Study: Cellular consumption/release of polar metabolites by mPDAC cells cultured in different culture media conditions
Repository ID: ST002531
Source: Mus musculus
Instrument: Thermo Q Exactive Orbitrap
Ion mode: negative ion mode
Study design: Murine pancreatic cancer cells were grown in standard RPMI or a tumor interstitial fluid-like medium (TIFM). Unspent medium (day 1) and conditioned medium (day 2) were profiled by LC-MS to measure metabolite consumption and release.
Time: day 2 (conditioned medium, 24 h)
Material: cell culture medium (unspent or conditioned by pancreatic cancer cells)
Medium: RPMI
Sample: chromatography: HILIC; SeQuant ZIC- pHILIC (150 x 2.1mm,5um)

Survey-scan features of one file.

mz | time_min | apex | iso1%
192.244 | 7.22 | 3.5e4 | -
113.226 | 7.22 | 3.5e4 | -
384.525 | 7.22 | 3.4e4 | -
119.313 | 7.22 | 3.4e4 | -
301.903 | 7.22 | 3.1e4 | -
115.941 | 7.22 | 2.8e4 | -
94.773 | 7.22 | 2.7e4 | -
89.206 | 7.22 | 2.7e4 | -
409.948 | 7.22 | 2.6e4 | -
237.872 | 7.22 | 2.6e4 | -
87.592 | 7.22 | 2.5e4 | -
79.106 | 7.22 | 2.4e4 | -
93.443 | 7.22 | 2.2e4 | -
201.637 | 7.22 | 2.1e4 | -
84.870 | 7.22 | 2.1e4 | -
150.018 | 7.24 | 2.0e5 | -
159.519 | 7.24 | 9.5e4 | -
638.074 | 7.24 | 7.3e4 | -
311.171 | 7.24 | 6.3e4 | -
218.006 | 7.24 | 5.3e4 | -
133.038 | 7.24 | 5.2e4 | -
350.362 | 7.24 | 5.1e4 | -
128.981 | 7.24 | 3.8e4 | -
184.704 | 7.24 | 3.6e4 | -
152.924 | 7.24 | 3.2e4 | -
245.159 | 7.24 | 3.1e4 | -
541.272 | 7.24 | 3.0e4 | -
109.794 | 7.24 | 3.0e4 | -
85.250 | 7.24 | 2.7e4 | -
107.594 | 7.24 | 2.7e4 | -
93.007 | 7.24 | 2.6e4 | -
158.589 | 7.24 | 2.6e4 | -
312.354 | 7.24 | 2.4e4 | -
82.637 | 7.24 | 2.1e4 | -
201.115 | 7.26 | 8.0e4 | -
228.971 | 7.26 | 6.4e4 | -
553.767 | 7.26 | 6.3e4 | -
159.578 | 7.26 | 4.3e4 | -
423.940 | 7.26 | 4.0e4 | -
294.400 | 7.26 | 4.0e4 | -
340.996 | 7.26 | 3.7e4 | -
365.138 | 7.26 | 3.7e4 | -
687.966 | 7.26 | 3.6e4 | -
360.118 | 7.26 | 3.5e4 | -
168.752 | 7.26 | 3.3e4 | -
131.044 | 7.26 | 3.1e4 | -
261.093 | 7.26 | 3.1e4 | -
264.923 | 7.26 | 2.8e4 | -
209.961 | 7.26 | 2.7e4 | -
86.021 | 7.26 | 2.7e4 | -
229.042 | 7.26 | 2.7e4 | -
173.090 | 7.26 | 2.7e4 | -
117.436 | 7.26 | 2.5e4 | -
88.799 | 7.26 | 2.4e4 | -
96.133 | 7.26 | 2.2e4 | -
74.531 | 7.26 | 2.2e4 | -
71.795 | 7.26 | 2.0e4 | -
128.016 | 7.28 | 1.2e5 | -
221.008 | 7.28 | 3.4e4 | -
122.977 | 7.28 | 2.9e4 | -
81.197 | 7.28 | 2.6e4 | -
102.876 | 7.28 | 2.4e4 | -
242.963 | 7.28 | 2.2e4 | -
297.000 | 7.30 | 1.2e5 | -
133.059 | 7.30 | 1.0e5 | -
201.041 | 7.30 | 3.7e4 | -
271.064 | 7.30 | 3.6e4 | -
205.875 | 7.30 | 2.8e4 | -
662.385 | 7.30 | 2.2e4 | -
784.763 | 7.30 | 2.0e4 | -
118.967 | 7.30 | 2.0e4 | -
224.025 | 7.32 | 1.3e5 | -
423.988 | 7.32 | 4.3e4 | -
224.257 | 7.32 | 2.0e4 | -
196.024 | 7.34 | 1.1e5 | -
91.001 | 7.34 | 5.7e4 | -
141.987 | 7.34 | 5.3e4 | -
335.000 | 7.34 | 3.3e4 | -
80.975 | 7.34 | 3.1e4 | -
84.991 | 7.36 | 1.7e5 | -
457.958 | 7.36 | 3.5e4 | -
107.017 | 7.36 | 3.0e4 | -
138.021 | 7.36 | 2.6e4 | -
384.998 | 7.38 | 5.5e4 | -
79.031 | 7.38 | 4.5e4 | -
137.025 | 7.38 | 2.4e4 | -
115.004 | 7.38 | 2.3e4 | -
88.005 | 7.40 | 1.3e5 | -
194.097 | 7.40 | 6.5e4 | -
196.912 | 7.40 | 3.0e4 | -
112.986 | 7.42 | 9.8e4 | -
91.008 | 7.42 | 6.6e4 | -
151.064 | 7.42 | 5.8e4 | -
163.083 | 7.42 | 4.8e4 | -
278.932 | 7.42 | 4.1e4 | -
121.005 | 7.42 | 3.3e4 | -
152.979 | 7.42 | 2.8e4 | -
149.048 | 7.44 | 1.8e5 | -
126.021 | 7.44 | 1.4e5 | -
320.014 | 7.44 | 1.0e5 | -
131.037 | 7.44 | 5.5e4 | -
256.088 | 7.44 | 5.2e4 | -
90.997 | 7.44 | 2.9e4 | -
193.301 | 7.44 | 2.7e4 | -
244.962 | 7.44 | 2.6e4 | -
343.995 | 7.44 | 2.6e4 | -
322.011 | 7.44 | 2.0e4 | -
82.030 | 7.44 | 2.0e4 | -
317.998 | 7.46 | 2.4e5 | 13
176.004 | 7.46 | 1.7e5 | -
137.037 | 7.46 | 1.4e5 | -
119.036 | 7.46 | 6.5e4 | -
349.971 | 7.46 | 6.0e4 | -
136.041 | 7.46 | 5.7e4 | -
323.015 | 7.46 | 4.8e4 | -
190.957 | 7.46 | 4.3e4 | -
395.976 | 7.46 | 4.0e4 | -
159.060 | 7.46 | 3.8e4 | -
219.965 | 7.46 | 3.2e4 | -
94.978 | 7.46 | 3.0e4 | -
220.962 | 7.46 | 3.0e4 | -
98.025 | 7.46 | 2.9e4 | -
266.080 | 7.46 | 2.2e4 | -
182.059 | 7.46 | 2.1e4 | -
273.885 | 7.48 | 1.1e5 | -
150.964 | 7.48 | 3.7e4 | -
326.911 | 7.48 | 2.9e4 | -
115.004 | 7.48 | 2.8e4 | -
200.954 | 7.48 | 2.2e4 | -
298.959 | 7.50 | 1.1e5 | -
243.064 | 7.50 | 4.3e4 | -
102.020 | 7.50 | 3.5e4 | -
189.042 | 7.50 | 2.6e4 | -
252.094 | 7.50 | 2.5e4 | -
335.025 | 7.50 | 2.1e4 | -
126.988 | 7.50 | 2.1e4 | -
330.864 | 7.52 | 3.2e4 | -
337.901 | 7.52 | 2.9e4 | -
376.937 | 7.52 | 2.6e4 | -
181.909 | 7.52 | 2.4e4 | -
161.068 | 7.54 | 5.6e4 | -
274.883 | 7.54 | 5.2e4 | -
127.949 | 7.54 | 4.1e4 | -
173.083 | 7.54 | 3.6e4 | -
142.918 | 7.54 | 2.7e4 | -
179.086 | 7.54 | 2.4e4 | -
132.924 | 7.56 | 1.3e5 | -
196.905 | 7.56 | 9.3e4 | -
259.078 | 7.56 | 8.6e4 | 14
428.841 | 7.56 | 2.8e4 | -
865.161 | 7.56 | 2.3e4 | -
358.883 | 7.58 | 3.3e4 | -
157.052 | 7.58 | 2.9e4 | -
126.906 | 7.58 | 2.5e4 | -
156.067 | 7.58 | 2.2e4 | -
201.079 | 7.58 | 2.1e4 | -
264.020 | 7.58 | 2.0e4 | -
118.928 | 7.58 | 2.0e4 | -
192.913 | 7.60 | 1.0e5 | -
172.993 | 7.60 | 1.0e5 | -
351.863 | 7.60 | 3.3e4 | -
433.045 | 7.60 | 2.8e4 | -
215.069 | 7.60 | 2.7e4 | -
398.876 | 7.60 | 2.6e4 | -
107.935 | 7.60 | 2.6e4 | -
115.004 | 7.60 | 2.5e4 | -
122.026 | 7.60 | 2.4e4 | -
365.991 | 7.60 | 2.3e4 | -
139.977 | 7.60 | 2.2e4 | -
85.005 | 7.60 | 2.1e4 | -
166.027 | 7.62 | 1.7e5 | -
263.146 | 7.62 | 8.1e4 | -
298.916 | 7.62 | 6.5e4 | -
346.959 | 7.62 | 3.8e4 | -
220.938 | 7.62 | 3.2e4 | -
199.039 | 7.64 | 2.1e5 | -
75.009 | 7.64 | 3.4e4 | -
270.113 | 7.64 | 3.1e4 | -
638.055 | 7.64 | 3.0e4 | -
270.891 | 7.64 | 2.9e4 | -
199.002 | 7.64 | 2.7e4 | -
143.036 | 7.64 | 2.4e4 | -
373.006 | 7.66 | 9.1e4 | -
336.010 | 7.66 | 4.8e4 | -
103.023 | 7.66 | 2.7e4 | -
275.937 | 7.66 | 2.2e4 | -
138.021 | 7.66 | 2.2e4 | -
294.906 | 7.66 | 2.1e4 | -
290.039 | 7.68 | 2.3e5 | -
171.068 | 7.68 | 1.7e5 | -
162.044 | 7.68 | 1.2e5 | -
157.027 | 7.68 | 7.3e4 | -
241.107 | 7.68 | 5.6e4 | -
128.041 | 7.68 | 2.6e4 | -
198.956 | 7.70 | 1.3e5 | -
313.933 | 7.70 | 1.2e5 | -
290.896 | 7.70 | 3.8e4 | -
233.976 | 7.70 | 3.3e4 | -
368.017 | 7.70 | 2.3e4 | -
76.971 | 7.72 | 2.0e5 | -
458.063 | 7.72 | 4.4e4 | -
159.068 | 7.72 | 3.7e4 | -
463.835 | 7.72 | 2.5e4 | -
380.086 | 7.72 | 2.3e4 | -
160.951 | 7.72 | 2.2e4 | -
340.935 | 7.72 | 2.1e4 | -
215.999 | 7.72 | 2.1e4 | -
297.920 | 7.72 | 2.0e4 | -
228.934 | 7.74 | 5.8e4 | -
249.105 | 7.74 | 4.8e4 | -
212.061 | 7.74 | 3.3e4 | -
164.985 | 7.74 | 2.8e4 | -
94.992 | 7.74 | 2.6e4 | -
117.070 | 7.74 | 2.4e4 | -
124.002 | 7.74 | 2.4e4 | -
412.094 | 7.74 | 2.0e4 | -
298.093 | 7.76 | 4.1e4 | -
423.072 | 7.76 | 2.4e4 | -
406.905 | 7.76 | 2.1e4 | -
339.107 | 7.76 | 2.1e4 | -
140.979 | 7.76 | 2.1e4 | -
350.863 | 7.78 | 1.0e5 | -
188.941 | 7.78 | 8.4e4 | -
186.079 | 7.78 | 7.4e4 | -
94.978 | 7.78 | 7.0e4 | -
101.025 | 7.78 | 5.4e4 | -
528.055 | 7.78 | 4.9e4 | -
370.872 | 7.78 | 4.4e4 | -
162.962 | 7.78 | 4.3e4 | -
197.960 | 7.78 | 3.7e4 | -
208.061 | 7.78 | 3.5e4 | -
256.238 | 7.78 | 3.1e4 | -
339.203 | 7.78 | 2.9e4 | -
424.023 | 7.78 | 2.8e4 | -
90.972 | 7.78 | 2.5e4 | -
164.037 | 7.78 | 2.1e4 | -
315.930 | 7.78 | 2.0e4 | -
86.000 | 7.78 | 2.0e4 | -
151.027 | 7.80 | 2.4e5 | -
336.901 | 7.80 | 8.5e4 | -
292.894 | 7.80 | 6.4e4 | -
258.923 | 7.80 | 6.2e4 | -
156.044 | 7.80 | 3.8e4 | -
320.898 | 7.80 | 3.0e4 | -
106.004 | 7.80 | 2.1e4 | -
335.033 | 7.80 | 2.1e4 | -
311.904 | 7.82 | 5.0e4 | -
414.879 | 7.82 | 3.6e4 | -
474.846 | 7.82 | 2.6e4 | -
114.020 | 7.82 | 2.4e4 | -
254.884 | 7.84 | 1.6e5 | -
166.959 | 7.84 | 6.7e4 | -
118.993 | 7.84 | 4.5e4 | -
347.025 | 7.84 | 3.1e4 | -
172.951 | 7.84 | 3.0e4 | -
499.153 | 7.84 | 2.9e4 | -
310.905 | 7.86 | 2.1e5 | -
252.886 | 7.86 | 1.3e5 | -
234.923 | 7.86 | 6.4e4 | -
286.914 | 7.86 | 4.5e4 | -
332.862 | 7.86 | 3.7e4 | -
362.061 | 7.86 | 3.6e4 | -
485.137 | 7.86 | 2.9e4 | -
134.974 | 7.86 | 2.7e4 | -
138.020 | 7.86 | 2.1e4 | -
340.953 | 7.86 | 2.1e4 | -
174.956 | 7.88 | 2.1e5 | -
208.936 | 7.88 | 2.0e5 | -
411.093 | 7.88 | 1.0e5 | -
276.934 | 7.88 | 7.3e4 | -
277.966 | 7.88 | 6.5e4 | -
122.969 | 7.88 | 5.9e4 | -
312.901 | 7.88 | 3.2e4 | -
424.010 | 7.88 | 2.8e4 | -
116.036 | 7.88 | 2.7e4 | -
335.905 | 7.88 | 2.6e4 | -
277.933 | 7.88 | 2.0e4 | -
204.915 | 7.88 | 2.0e4 | -
210.933 | 7.90 | 9.0e4 | -
233.926 | 7.90 | 8.2e4 | -
120.049 | 7.90 | 3.7e4 | -
200.097 | 7.90 | 3.0e4 | -
420.858 | 7.90 | 2.4e4 | -
155.948 | 7.90 | 2.4e4 | -
314.933 | 7.90 | 2.0e4 | -
297.155 | 7.90 | 2.0e4 | -
194.941 | 7.92 | 3.6e4 | -
206.952 | 7.92 | 2.7e4 | -
172.967 | 7.92 | 2.6e4 | -
138.014 | 7.92 | 2.0e4 | -
355.069 | 7.94 | 7.3e4 | -
236.955 | 7.94 | 6.0e4 | -
237.952 | 7.94 | 5.6e4 | -
184.970 | 7.94 | 4.5e4 | -
140.920 | 7.94 | 2.8e4 | -
209.936 | 7.94 | 2.8e4 | -
137.992 | 7.94 | 2.5e4 | -
156.007 | 7.94 | 2.5e4 | -
289.108 | 7.94 | 2.1e4 | -
187.099 | 7.96 | 1.6e5 | 14
116.026 | 7.96 | 2.4e4 | -
77.970 | 7.96 | 2.1e4 | -
156.945 | 7.96 | 2.0e4 | -
288.024 | 7.98 | 1.5e5 | -
293.040 | 7.98 | 4.3e4 | -
210.046 | 7.98 | 3.3e4 | -
91.031 | 7.98 | 2.7e4 | -
116.061 | 7.98 | 2.6e4 | -
81.046 | 7.98 | 2.5e4 | -
294.024 | 7.98 | 1.9e4 | -
416.010 | 8.00 | 1.1e5 | 27
301.127 | 8.00 | 9.1e4 | -
114.061 | 8.00 | 5.5e4 | -
338.189 | 8.00 | 3.2e4 | -
415.013 | 8.00 | 2.9e4 | -
180.099 | 8.00 | 2.6e4 | -
115.054 | 8.00 | 2.3e4 | -
422.607 | 8.00 | 2.0e4 | -
339.032 | 8.02 | 8.4e4 | -
118.070 | 8.02 | 7.1e4 | -
276.014 | 8.02 | 5.9e4 | -
137.988 | 8.02 | 5.0e4 | -
152.004 | 8.02 | 4.2e4 | -
265.150 | 8.02 | 3.3e4 | -
359.980 | 8.02 | 2.4e4 | -
360.014 | 8.04 | 4.5e4 | -
80.966 | 8.04 | 2.7e4 | -
141.925 | 8.04 | 2.4e4 | -
276.160 | 8.06 | 1.3e5 | -
120.067 | 8.06 | 9.2e4 | -
290.090 | 8.06 | 7.0e4 | -
433.198 | 8.06 | 5.5e4 | -
242.105 | 8.06 | 4.5e4 | -
87.046 | 8.06 | 2.0e4 | -
164.075 | 8.08 | 1.9e5 | -
136.052 | 8.08 | 9.8e4 | -
257.005 | 8.08 | 4.4e4 | -
115.921 | 8.08 | 3.6e4 | -
94.968 | 8.08 | 2.6e4 | -
424.130 | 8.10 | 1.1e5 | -
290.140 | 8.10 | 7.2e4 | -
163.114 | 8.10 | 7.1e4 | -
80.917 | 8.10 | 6.1e4 | -
282.002 | 8.10 | 5.8e4 | -
74.024 | 8.12 | 1.6e5 | -
417.141 | 8.12 | 1.4e5 | -
282.036 | 8.12 | 9.0e4 | -
411.496 | 8.12 | 5.0e4 | -
345.181 | 8.12 | 3.6e4 | -
425.126 | 8.13 | 2.2e5 | -
159.516 | 8.13 | 1.6e5 | -
477.241 | 8.13 | 1.6e5 | -
423.933 | 8.13 | 8.6e4 | -
294.402 | 8.13 | 6.9e4 | -
241.096 | 8.13 | 6.5e4 | -
384.522 | 8.13 | 6.1e4 | -
784.751 | 8.13 | 5.3e4 | -
85.250 | 8.13 | 5.2e4 | -
173.091 | 8.13 | 5.2e4 | -
287.176 | 8.13 | 5.1e4 | -
107.594 | 8.13 | 4.8e4 | -
360.119 | 8.13 | 4.7e4 | -
234.057 | 8.13 | 4.6e4 | -
74.214 | 8.13 | 4.6e4 | -
74.232 | 8.13 | 4.2e4 | -
320.558 | 8.13 | 3.8e4 | -
140.834 | 8.13 | 3.1e4 | -
394.213 | 8.15 | 2.2e5 | -
74.024 | 8.15 | 2.1e5 | -
136.053 | 8.15 | 2.0e5 | -
118.042 | 8.15 | 1.8e5 | -
261.053 | 8.15 | 1.5e5 | -
638.060 | 8.15 | 1.4e5 | -
191.053 | 8.15 | 1.3e5 | -
240.062 | 8.15 | 1.3e5 | -
123.049 | 8.15 | 1.2e5 | -
381.120 | 8.15 | 1.1e5 | -
553.813 | 8.15 | 1.1e5 | -
335.022 | 8.15 | 9.5e4 | -
96.010 | 8.15 | 8.9e4 | -
242.043 | 8.15 | 8.7e4 | -
159.575 | 8.15 | 8.7e4 | -
222.052 | 8.15 | 8.5e4 | -
259.050 | 8.15 | 7.0e4 | -
469.737 | 8.15 | 6.5e4 | -
136.086 | 8.15 | 6.2e4 | -
162.539 | 8.15 | 6.1e4 | -
89.044 | 8.15 | 5.9e4 | -
335.149 | 8.15 | 5.8e4 | -
74.221 | 8.15 | 5.6e4 | -
329.089 | 8.15 | 5.3e4 | -
85.213 | 8.15 | 5.3e4 | -
484.230 | 8.15 | 5.3e4 | -
294.398 | 8.15 | 5.3e4 | -
152.924 | 8.15 | 5.1e4 | -
115.602 | 8.15 | 5.1e4 | -
158.589 | 8.15 | 5.0e4 | -
97.521 | 8.15 | 4.9e4 | -
99.418 | 8.15 | 4.5e4 | -
97.989 | 8.15 | 4.4e4 | -
